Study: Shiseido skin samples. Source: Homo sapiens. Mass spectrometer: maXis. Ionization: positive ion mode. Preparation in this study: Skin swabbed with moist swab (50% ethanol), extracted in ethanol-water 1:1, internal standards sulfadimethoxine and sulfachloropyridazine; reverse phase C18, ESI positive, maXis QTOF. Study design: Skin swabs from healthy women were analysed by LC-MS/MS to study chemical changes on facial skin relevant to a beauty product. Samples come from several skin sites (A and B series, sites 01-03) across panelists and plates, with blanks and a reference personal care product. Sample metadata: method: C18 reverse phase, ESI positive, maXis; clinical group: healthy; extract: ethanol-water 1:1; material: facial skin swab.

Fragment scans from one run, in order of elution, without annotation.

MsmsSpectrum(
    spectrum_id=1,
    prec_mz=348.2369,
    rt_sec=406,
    moz=[97.0830, 97.1004, 109.1004, 121.0399, 131.0055, 135.1091, 141.1612, 216.0259, 223.0376, 237.2277, 264.2699, 293.1811, 311.1933, 311.2685, 312.1996, 329.2017, 329.2614, 329.9599, 331.2022, 331.2970, 333.2285, 338.9123, 348.2402],
    i=[36, 60, 35, 75, 49, 11, 54, 46, 46, 46, 19, 58, 58, 38, 39, 35, 52, 33, 40, 35, 47, 35, 100]
)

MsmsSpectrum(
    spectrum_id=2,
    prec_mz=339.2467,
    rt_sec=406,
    moz=[157.0815, 189.1616, 189.2024, 226.0232, 234.9639, 279.9094, 290.9489, 302.2807, 303.9113, 316.1820, 329.1999, 329.8846, 337.1199, 339.2456],
    i=[5, 16, 4, 21, 5, 30, 18, 19, 18, 23, 17, 19, 20, 100]
)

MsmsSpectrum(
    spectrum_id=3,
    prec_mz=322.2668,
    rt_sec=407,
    moz=[81.0706, 155.0670, 277.0989, 277.1442, 304.0248, 308.9142, 322.2692],
    i=[18, 19, 30, 8, 10, 15, 100]
)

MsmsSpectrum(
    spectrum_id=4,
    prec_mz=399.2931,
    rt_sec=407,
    moz=[159.0781, 189.0442, 203.1793, 214.9207, 292.8997, 314.1023, 319.2814, 339.2661, 339.3138, 340.2685, 341.2762, 343.1620, 370.7993, 399.2991],
    i=[4, 4, 4, 6, 7, 7, 4, 100, 6, 34, 4, 5, 4, 43]
)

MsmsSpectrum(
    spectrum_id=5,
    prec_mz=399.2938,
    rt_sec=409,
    moz=[155.1523, 173.1009, 253.2331, 269.2465, 287.6970, 311.2904, 315.1783, 339.2629, 340.2672, 357.8827, 358.7086, 375.9838, 381.3194, 381.7732, 382.3655, 383.2912, 383.8366, 397.1799],
    i=[6, 21, 6, 19, 5, 15, 13, 100, 11, 20, 16, 10, 14, 5, 10, 14, 5, 11]
)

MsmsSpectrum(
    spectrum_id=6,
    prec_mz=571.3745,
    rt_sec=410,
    moz=[107.0935, 119.9584, 133.0831, 135.1175, 149.1306, 177.0988, 179.1157, 181.0018, 233.0696, 255.1198, 255.2283, 261.8712, 268.2384, 269.2452, 271.1840, 295.7027, 305.1182, 311.3016, 317.1602, 333.1198, 339.2676, 363.1922, 401.8850, 410.8478, 442.7910, 451.1447, 455.7600, 495.8304, 506.8114, 531.7896, 542.5980, 550.6225, 553.4493, 562.3215, 569.3286],
    i=[47, 53, 80, 44, 46, 46, 69, 65, 54, 71, 40, 62, 56, 100, 42, 57, 62, 93, 78, 44, 42, 39, 39, 58, 47, 42, 46, 42, 58, 82, 44, 76, 62, 56, 65]
)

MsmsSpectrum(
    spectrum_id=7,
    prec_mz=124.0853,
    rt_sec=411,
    moz=[124.0143, 124.0853],
    i=[15, 100]
)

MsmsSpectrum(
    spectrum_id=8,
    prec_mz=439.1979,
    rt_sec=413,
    moz=[206.0830, 212.9177, 228.1036, 239.1512, 251.1691, 253.1946, 253.2392, 255.1821, 269.1764, 271.1952, 289.1952, 290.2052, 303.2280, 307.2096, 315.2172, 320.8702, 333.2293, 337.1945, 359.2063, 359.2521, 360.2451, 375.2610, 391.2047, 393.2221, 394.2617, 401.8333, 406.9154, 419.2188, 421.1493, 421.1926, 423.2199, 426.0426, 437.2774],
    i=[15, 17, 19, 43, 27, 23, 5, 11, 18, 36, 38, 15, 10, 15, 30, 17, 12, 21, 17, 95, 11, 24, 11, 16, 36, 12, 7, 17, 11, 100, 24, 17, 20]
)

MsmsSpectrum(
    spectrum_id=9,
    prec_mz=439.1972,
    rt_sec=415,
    moz=[209.0073, 223.1370, 239.1491, 251.2227, 253.1821, 266.8396, 269.1707, 271.1912, 281.2592, 287.1905, 287.7962, 289.1964, 289.2586, 290.2090, 290.3348, 291.2183, 315.2153, 316.2166, 333.2302, 339.2199, 357.2685, 359.2383, 393.0445, 394.2224, 421.0558, 421.1919, 421.3366, 421.3842, 422.1898, 435.6700, 437.2986, 439.2036],
    i=[8, 6, 6, 2, 6, 10, 7, 36, 6, 6, 2, 5, 7, 13, 4, 12, 9, 6, 9, 4, 5, 47, 2, 7, 9, 48, 9, 8, 15, 11, 10, 100]
)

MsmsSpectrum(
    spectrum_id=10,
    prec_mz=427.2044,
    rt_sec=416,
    moz=[176.0260, 275.1880, 283.2635, 308.8766, 311.2510, 323.0675, 325.2215, 347.2456, 351.0168, 351.6620, 352.8673, 368.8693, 389.2611, 391.8424, 408.8266, 410.3574, 415.7902, 427.2066],
    i=[6, 7, 8, 6, 6, 5, 2, 8, 6, 7, 6, 6, 8, 7, 4, 7, 4, 100]
)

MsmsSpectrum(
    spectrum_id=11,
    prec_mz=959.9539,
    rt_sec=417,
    moz=[189.0392, 222.1027, 309.1863, 311.2918, 312.2955, 335.8757, 424.1787, 428.2063, 463.2502, 465.3007, 546.9611, 561.8534, 675.3307, 680.3366, 746.4161, 780.7236, 783.9377, 798.0420, 831.4533, 835.1384, 848.0234, 854.5759, 861.2146, 869.9868, 872.7159, 880.2264, 917.0238, 919.1407, 919.5276, 920.6034, 923.5673, 957.2586, 957.7330, 958.1429],
    i=[61, 61, 54, 97, 83, 83, 30, 28, 48, 48, 41, 87, 44, 63, 37, 37, 74, 67, 41, 57, 53, 50, 39, 64, 70, 37, 32, 100, 47, 87, 41, 38, 34, 78]
)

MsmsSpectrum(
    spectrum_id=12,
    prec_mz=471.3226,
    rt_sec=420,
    moz=[80.9470, 192.0265, 219.0830, 221.1431, 255.2500, 263.9798, 276.8520, 282.1614, 311.2700, 311.2934, 318.1112, 326.8317, 337.1184, 410.8248, 411.2800, 424.8356, 431.9573, 433.1048, 448.8627, 452.8206, 469.2180, 469.3081, 469.4468, 471.3295],
    i=[1, 1, 1, 1, 1, 1, 1, 1, 1, 1, 1, 1, 1, 1, 1, 1, 1, 1, 1, 1, 1, 1, 1, 100]
)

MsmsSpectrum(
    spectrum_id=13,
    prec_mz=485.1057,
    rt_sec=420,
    moz=[89.0620, 133.0879, 251.1800, 269.0473, 283.2831, 284.2556, 287.1946, 288.9218, 289.2024, 294.3224, 297.0761, 326.3080, 341.2374, 359.2541, 360.2538, 369.9014, 377.2561, 383.2419, 403.2183, 413.2836, 420.2508, 427.2036, 447.2565, 455.2620, 460.3159, 465.2139, 465.3901, 466.3686, 466.3950, 467.2211, 467.4256, 469.1565, 483.2337, 483.3239, 483.3966, 485.1108],
    i=[9, 10, 12, 9, 18, 15, 5, 10, 22, 9, 10, 7, 7, 10, 9, 15, 5, 11, 9, 10, 8, 12, 8, 11, 12, 20, 8, 6, 10, 5, 14, 9, 32, 17, 8, 100]
)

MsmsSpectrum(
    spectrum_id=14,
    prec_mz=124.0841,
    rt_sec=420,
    moz=[86.9902, 107.0631, 124.0836],
    i=[30, 18, 100]
)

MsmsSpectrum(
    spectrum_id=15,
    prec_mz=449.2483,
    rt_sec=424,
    moz=[117.9699, 249.9437, 257.0627, 369.2973, 369.4340, 370.2987, 417.7206, 418.2096, 447.2837],
    i=[6, 5, 5, 100, 5, 29, 5, 7, 6]
)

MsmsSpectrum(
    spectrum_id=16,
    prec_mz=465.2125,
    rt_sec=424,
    moz=[236.9477, 251.1717, 254.1890, 255.2274, 269.1717, 271.1958, 287.1790, 289.2087, 289.2478, 297.2081, 312.1136, 315.2126, 334.1859, 335.2401, 337.0836, 342.2548, 359.2471, 367.8522, 368.3502, 369.2983, 377.2546, 390.3451, 403.2729, 421.0664, 428.3914, 430.8069, 449.2717, 449.3073, 450.2465, 465.2163],
    i=[8, 11, 6, 9, 9, 25, 12, 8, 6, 12, 10, 8, 3, 14, 14, 9, 20, 3, 8, 29, 4, 8, 31, 8, 2, 5, 12, 4, 6, 100]
)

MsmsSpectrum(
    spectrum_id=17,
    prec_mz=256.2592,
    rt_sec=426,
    moz=[88.0830, 121.0947, 139.1079, 149.1290, 158.9818, 165.0089, 174.9057, 182.1651, 190.0005, 195.1685, 195.2101, 199.1675, 211.2205, 219.2091, 220.2076, 237.2177, 238.2258, 239.2361, 256.2627],
    i=[6, 6, 6, 5, 5, 5, 6, 6, 6, 4, 12, 5, 1, 14, 6, 12, 11, 8, 100]
)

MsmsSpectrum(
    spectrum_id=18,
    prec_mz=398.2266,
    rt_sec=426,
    moz=[138.0900, 149.0219, 150.0282, 166.1219, 167.0322, 212.0714, 224.0748, 233.1161, 234.1219, 239.0959, 240.0989, 250.0868, 252.0653, 266.0778, 267.0853, 268.0935, 269.1010, 296.1253, 296.1825, 314.1338, 369.1916, 370.1986, 396.3439, 398.2319],
    i=[1, 22, 3, 2, 2, 1, 2, 3, 1, 2, 12, 2, 5, 3, 3, 5, 1, 5, 1, 1, 2, 1, 2, 100]
)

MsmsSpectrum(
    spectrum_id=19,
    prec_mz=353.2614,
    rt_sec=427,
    moz=[101.0565, 174.9849, 180.0409, 199.0263, 217.0376, 237.0467, 292.1372, 308.9171, 311.1309, 311.1847, 311.2201, 313.2116, 329.1961, 331.2057, 331.2979, 332.3080, 338.3385, 350.7638, 353.2654],
    i=[6, 7, 8, 8, 6, 5, 7, 5, 4, 15, 7, 9, 6, 6, 7, 6, 7, 6, 100]
)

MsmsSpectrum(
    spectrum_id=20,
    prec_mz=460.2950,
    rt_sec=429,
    moz=[89.0588, 133.1046, 160.0837, 195.1232, 210.1137, 254.1478, 257.1335, 267.8468, 295.1943, 313.1951, 329.1969, 348.1947, 351.1873, 378.2201, 388.8795, 397.3467, 398.7757, 412.1606, 413.3272, 416.2027, 423.2927, 432.1505, 435.6517, 444.8411, 449.3003, 450.3062, 451.2050, 457.2875, 457.3538, 457.8351, 458.3430],
    i=[50, 60, 36, 70, 49, 54, 44, 31, 48, 31, 52, 32, 66, 40, 49, 31, 32, 37, 41, 21, 33, 60, 47, 21, 40, 40, 55, 100, 47, 58, 32]
)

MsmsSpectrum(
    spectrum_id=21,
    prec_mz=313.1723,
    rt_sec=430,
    moz=[149.0648, 197.0980, 201.0551, 230.9239, 252.8805, 281.1782, 294.9191, 306.9731, 311.1900, 313.1763],
    i=[5, 5, 5, 1, 5, 4, 9, 7, 9, 100]
)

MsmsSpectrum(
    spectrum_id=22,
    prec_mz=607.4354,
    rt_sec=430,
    moz=[111.1177, 126.9530, 131.0739, 133.0890, 162.0546, 177.1138, 205.1892, 239.2291, 245.2226, 248.9259, 253.9148, 277.0908, 277.1971, 281.2467, 283.2623, 296.2545, 309.2790, 311.2888, 314.1393, 333.1877, 351.4100, 353.2685, 355.2331, 386.7642, 405.0814, 422.4651, 428.8507, 540.5876, 541.3711, 551.3733, 553.2722, 556.2554, 604.3735, 605.1496, 605.3049, 605.3998],
    i=[11, 9, 9, 10, 11, 10, 8, 10, 10, 8, 7, 6, 10, 100, 15, 9, 25, 12, 6, 8, 6, 11, 6, 7, 7, 17, 11, 16, 7, 9, 6, 10, 15, 14, 9, 11]
)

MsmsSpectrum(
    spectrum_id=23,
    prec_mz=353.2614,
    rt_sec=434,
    moz=[131.0880, 158.9616, 161.1315, 175.1123, 273.2561, 281.1706, 299.1829, 308.9035, 311.8334, 313.1823, 317.1930, 323.3912, 331.3033, 333.0046, 335.2049, 335.9368, 337.2198, 351.2560, 353.2619],
    i=[11, 12, 9, 5, 7, 9, 9, 3, 6, 28, 7, 11, 6, 5, 11, 9, 8, 2, 100]
)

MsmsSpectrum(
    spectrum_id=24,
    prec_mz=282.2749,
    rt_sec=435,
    moz=[97.0643, 127.1546, 131.0087, 149.1289, 170.0195, 175.9383, 184.1668, 255.1287, 282.2745],
    i=[25, 27, 37, 27, 35, 28, 28, 6, 100]
)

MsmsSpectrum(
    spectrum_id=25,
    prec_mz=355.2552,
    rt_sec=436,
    moz=[109.0985, 111.0787, 167.1387, 205.2609, 218.9443, 247.2433, 263.9279, 265.2542, 265.9583, 266.2180, 272.8763, 283.2721, 288.9169, 290.8988, 308.1318, 313.2864, 317.1742, 327.6535, 339.2881, 341.2177, 353.2771],
    i=[32, 22, 27, 4, 14, 50, 17, 62, 12, 10, 10, 15, 33, 16, 17, 40, 18, 29, 100, 6, 36]
)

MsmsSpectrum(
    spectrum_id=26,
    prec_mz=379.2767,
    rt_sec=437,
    moz=[97.0812, 165.0738, 229.9162, 233.0869, 239.0563, 279.9011, 319.1773, 319.2906, 323.4023, 332.8522, 337.1434, 339.2467, 340.1577, 350.9135, 361.2984, 377.3151, 379.2792],
    i=[10, 18, 8, 6, 11, 7, 5, 10, 10, 8, 6, 4, 10, 9, 4, 16, 100]
)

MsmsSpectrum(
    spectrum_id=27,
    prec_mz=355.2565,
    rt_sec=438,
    moz=[135.1161, 195.2094, 200.9203, 209.1902, 227.2010, 247.2369, 265.2580, 308.9110, 320.1964, 321.2278, 331.3091, 332.1781, 332.3008, 337.2061, 339.2943, 339.8705, 347.0209, 348.0711, 350.3181, 353.2141, 353.2698, 355.2607],
    i=[9, 7, 9, 6, 6, 8, 9, 7, 8, 6, 11, 4, 6, 18, 10, 8, 5, 4, 7, 6, 30, 100]
)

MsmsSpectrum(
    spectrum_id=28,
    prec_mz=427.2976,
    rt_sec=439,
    moz=[89.0744, 161.0588, 215.0648, 245.8691, 252.9317, 281.8351, 285.2829, 324.9048, 338.8645, 340.3023, 362.8366, 367.2829, 369.3163, 384.0130, 401.2508, 403.2162, 409.3133, 425.3282],
    i=[63, 100, 57, 43, 82, 66, 26, 54, 56, 15, 56, 51, 38, 51, 34, 41, 72, 45]
)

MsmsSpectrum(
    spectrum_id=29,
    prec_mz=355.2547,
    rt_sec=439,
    moz=[97.1010, 108.0444, 123.1146, 139.1458, 169.1543, 187.1474, 240.9165, 247.2392, 265.2495, 283.2417, 283.9690, 284.2647, 314.2903, 318.0505, 326.9077, 331.3052, 333.3084, 337.2023, 339.2862, 340.2789, 340.3016, 342.1474, 342.3574, 344.8717, 347.8353, 349.7605, 353.0250],
    i=[23, 11, 20, 26, 16, 22, 13, 61, 100, 9, 13, 16, 14, 13, 21, 13, 18, 74, 65, 5, 12, 6, 22, 21, 14, 13, 11]
)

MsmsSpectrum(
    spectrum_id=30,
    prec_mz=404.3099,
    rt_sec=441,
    moz=[97.0760, 99.0792, 158.1122, 161.1307, 196.1398, 221.0250, 226.1412, 229.1881, 234.1552, 236.1649, 254.1784, 268.1891, 298.8745, 323.2477, 336.2512, 337.2513, 340.3643, 341.7162, 365.7342, 386.3003, 386.8775, 387.3105],
    i=[62, 45, 32, 46, 95, 39, 36, 39, 44, 58, 31, 22, 41, 48, 100, 28, 25, 19, 10, 37, 27, 40]
)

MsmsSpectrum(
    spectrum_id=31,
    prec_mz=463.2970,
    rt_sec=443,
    moz=[99.0406, 223.0645, 272.2404, 277.0944, 306.8730, 310.2548, 310.2794, 311.2521, 311.2915, 345.8177, 348.0444, 350.2928, 425.1237],
    i=[90, 56, 66, 69, 70, 12, 74, 37, 13, 55, 31, 100, 57]
)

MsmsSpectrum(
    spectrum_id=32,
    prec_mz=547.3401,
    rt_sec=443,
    moz=[156.9862, 166.0924, 193.0183, 276.1522, 283.2684, 295.2663, 334.8212, 343.9590, 381.2755, 391.8360, 413.2597, 443.1111, 443.8140, 466.3302, 474.3221, 474.9283, 495.2396, 513.7617, 518.7838, 532.6136, 533.4016, 543.3462, 544.3489, 544.7788, 545.4043, 547.3448],
    i=[28, 35, 10, 29, 24, 24, 18, 21, 22, 6, 15, 14, 11, 15, 7, 9, 10, 19, 5, 34, 17, 12, 20, 5, 39, 100]
)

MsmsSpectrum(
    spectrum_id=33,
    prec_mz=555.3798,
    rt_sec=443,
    moz=[87.0388, 89.0583, 123.1111, 161.1037, 251.0776, 287.1462, 308.9062, 311.2852, 314.8199, 353.2124, 355.2255, 369.0779, 383.2813, 386.1729, 390.0077, 395.4767, 400.4685, 473.3039, 478.8093, 504.6909, 506.6937, 515.1945, 517.1251, 529.2791, 529.9836, 533.2250, 537.3953, 538.7963, 546.2789, 553.1337, 553.1947, 553.2538, 555.3827],
    i=[3, 4, 1, 3, 2, 2, 2, 1, 2, 3, 2, 2, 2, 2, 2, 2, 1, 2, 2, 2, 2, 1, 1, 1, 2, 2, 2, 2, 3, 2, 1, 2, 100]
)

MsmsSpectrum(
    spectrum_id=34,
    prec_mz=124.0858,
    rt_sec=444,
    moz=[123.0927, 124.0860],
    i=[26, 100]
)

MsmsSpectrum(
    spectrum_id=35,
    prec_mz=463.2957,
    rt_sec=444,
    moz=[131.9678, 209.0740, 255.2394, 259.8513, 260.8954, 269.1072, 283.1944, 284.8049, 315.8449, 346.8755, 356.8179, 360.0526, 379.2102, 392.8401, 400.2854, 429.3473, 463.3022],
    i=[7, 6, 5, 2, 3, 9, 2, 5, 9, 2, 8, 2, 5, 5, 4, 4, 100]
)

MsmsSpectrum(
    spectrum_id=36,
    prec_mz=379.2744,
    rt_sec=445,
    moz=[227.0326, 307.0928, 323.2184, 331.0500, 341.1202, 367.1025, 376.9378],
    i=[72, 81, 100, 84, 63, 19, 79]
)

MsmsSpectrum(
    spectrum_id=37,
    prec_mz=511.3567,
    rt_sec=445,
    moz=[109.0604, 151.0101, 163.9117, 229.9491, 238.9169, 254.9438, 268.1224, 287.7485, 342.2410, 348.9854, 371.2614, 378.8227, 389.8297, 416.7553, 435.3666, 453.9491, 454.3340, 459.2673, 489.8032, 495.3429, 507.4994, 507.9936, 508.3427, 509.3264, 509.3902, 509.4374, 511.3585],
    i=[3, 4, 7, 3, 5, 3, 4, 1, 3, 5, 3, 6, 7, 7, 5, 3, 6, 4, 5, 4, 8, 7, 4, 2, 10, 1, 100]
)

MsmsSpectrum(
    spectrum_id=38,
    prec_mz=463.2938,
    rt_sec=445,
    moz=[81.0890, 157.0837, 197.0837, 217.1206, 236.1360, 241.1050, 253.0858, 285.0334, 295.2578, 311.2497, 315.1092, 321.8097, 344.2177, 352.0379, 365.1382, 403.2437, 417.0661, 418.3795, 425.1258, 455.3042, 457.2987, 461.3380, 463.2964],
    i=[4, 7, 12, 11, 13, 10, 11, 8, 9, 11, 10, 9, 7, 6, 13, 7, 8, 5, 9, 10, 6, 13, 100]
)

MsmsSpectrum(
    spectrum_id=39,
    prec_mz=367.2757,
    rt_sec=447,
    moz=[82.9465, 184.8857, 270.8455, 294.2022, 299.8422, 303.2349, 312.3032, 321.1145, 327.1758, 332.8315, 337.2053, 345.1756, 348.8075, 365.3076],
    i=[61, 85, 60, 85, 15, 60, 52, 76, 49, 53, 59, 100, 61, 98]
)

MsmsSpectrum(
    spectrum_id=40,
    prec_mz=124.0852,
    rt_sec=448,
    moz=[95.0733, 124.0884],
    i=[16, 100]
)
